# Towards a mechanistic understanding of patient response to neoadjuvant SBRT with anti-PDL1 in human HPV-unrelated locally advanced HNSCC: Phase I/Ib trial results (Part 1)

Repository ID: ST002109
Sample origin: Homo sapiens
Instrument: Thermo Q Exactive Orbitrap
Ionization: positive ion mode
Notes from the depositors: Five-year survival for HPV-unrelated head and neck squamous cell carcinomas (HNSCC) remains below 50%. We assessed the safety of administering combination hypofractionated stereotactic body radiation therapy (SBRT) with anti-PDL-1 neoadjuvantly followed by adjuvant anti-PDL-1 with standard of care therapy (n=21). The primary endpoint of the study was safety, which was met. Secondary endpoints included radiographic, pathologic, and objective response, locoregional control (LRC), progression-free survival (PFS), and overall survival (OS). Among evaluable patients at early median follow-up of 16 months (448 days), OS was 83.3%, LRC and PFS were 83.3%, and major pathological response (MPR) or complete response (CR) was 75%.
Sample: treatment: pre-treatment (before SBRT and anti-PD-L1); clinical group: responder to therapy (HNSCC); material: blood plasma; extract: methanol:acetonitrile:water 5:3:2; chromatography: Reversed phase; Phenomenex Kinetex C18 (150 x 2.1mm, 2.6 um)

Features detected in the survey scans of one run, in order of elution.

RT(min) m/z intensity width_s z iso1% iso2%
1.75 416.213 1.5e5 1 - - -
1.75 503.891 1.5e5 1 - - -
1.75 161.057 1.1e5 1 - - -
1.75 132.045 1.1e5 2 - - -
1.75 85.085 9.1e4 3 - - -
1.75 131.534 9.1e4 2 - - -
1.75 73.533 8.6e4 2 - - -
1.75 97.065 8.3e4 3 - - -
1.75 109.023 7.4e4 2 - - -
1.75 287.149 6.5e4 5 - - -
1.75 137.096 6.3e4 4 - - -
1.75 121.065 5.6e4 2 - - -
1.75 152.995 5.6e4 2 - - -
1.76 824.107 1.3e5 1 - - -
1.76 213.112 1.1e5 2 - - -
1.76 381.195 3.5e5 2 2 39 -
1.76 824.320 2.1e5 2 - - -
1.76 114.128 2.0e5 1 - - -
1.76 769.500 1.5e5 2 - - -
1.76 112.076 1.0e5 6 - - -
1.77 761.383 3.3e5 2 - - -
1.77 267.180 2.7e5 1 - - -
1.77 769.301 2.4e5 1 - - -
1.77 808.715 2.2e5 2 - - -
1.77 287.100 1.8e5 1 - - -
1.77 663.757 1.7e5 1 - - -
1.77 769.636 1.4e5 1 - - -
1.77 887.498 1.3e5 1 - - -
1.77 679.031 1.0e5 2 - - -
1.78 829.819 3.6e5 2 - - -
1.78 829.695 3.4e5 2 - - -
1.78 737.506 3.3e5 1 3 103 -
1.78 808.382 3.2e5 2 - - -
1.78 664.059 3.2e5 2 - - -
1.78 829.570 3.0e5 2 - - -
1.78 313.154 2.9e5 2 - - -
1.78 769.433 2.8e5 1 - - -
1.78 663.958 2.6e5 2 - - -
1.78 340.259 1.8e5 1 - - -
1.78 721.596 1.6e5 1 - - -
